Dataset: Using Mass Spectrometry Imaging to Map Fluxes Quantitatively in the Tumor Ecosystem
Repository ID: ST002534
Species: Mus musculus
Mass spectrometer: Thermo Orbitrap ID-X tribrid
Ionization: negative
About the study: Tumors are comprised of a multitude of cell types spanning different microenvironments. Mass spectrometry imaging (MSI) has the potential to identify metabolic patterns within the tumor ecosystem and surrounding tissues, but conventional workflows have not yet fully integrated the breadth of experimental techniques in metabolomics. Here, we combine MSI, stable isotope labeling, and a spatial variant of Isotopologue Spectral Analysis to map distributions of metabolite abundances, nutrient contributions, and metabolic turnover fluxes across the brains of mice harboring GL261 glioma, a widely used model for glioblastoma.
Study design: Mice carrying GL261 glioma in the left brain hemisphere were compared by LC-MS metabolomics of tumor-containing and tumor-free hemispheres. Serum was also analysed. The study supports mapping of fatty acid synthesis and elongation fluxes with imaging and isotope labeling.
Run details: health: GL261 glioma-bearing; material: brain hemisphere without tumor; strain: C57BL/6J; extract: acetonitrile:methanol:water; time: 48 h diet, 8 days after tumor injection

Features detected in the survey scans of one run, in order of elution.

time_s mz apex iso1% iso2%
517 567.881 2.0e3 - -
517 101.061 1.8e3 - -
517 643.895 1.8e3 - -
517 154.947 1.7e3 - -
517 82.030 1.7e3 - -
517 199.957 1.7e3 - -
517 790.834 1.6e3 - -
519 87.009 6.0e3 - -
519 83.025 5.7e3 - -
519 572.814 4.7e3 - -
519 118.918 3.5e3 - -
519 74.025 3.2e3 - -
519 568.842 2.3e3 - -
519 560.839 2.2e3 - -
519 214.933 1.8e3 - -
519 179.056 1.8e3 - -
519 233.031 1.8e3 - -
521 116.983 1.6e3 - -
523 550.834 6.2e3 - -
525 194.906 1.6e4 - -
525 116.927 5.3e3 - -
525 374.867 3.5e3 - -
525 212.059 3.4e3 - -
525 117.929 3.3e3 - -
525 106.965 2.9e3 - -
525 608.885 2.2e3 - -
525 115.040 1.9e3 - -
525 114.934 1.7e3 - -
527 133.014 2.1e4 5 -
527 96.960 1.1e4 - -
527 175.960 1.0e4 - -
527 117.019 6.7e3 - -
527 75.962 4.3e3 - -
527 274.877 2.9e3 - -
527 210.052 2.7e3 - -
527 211.056 2.2e3 - -
527 334.849 1.7e3 - -
529 161.009 7.6e3 - -
529 87.009 5.4e3 - -
529 77.970 2.2e3 - -
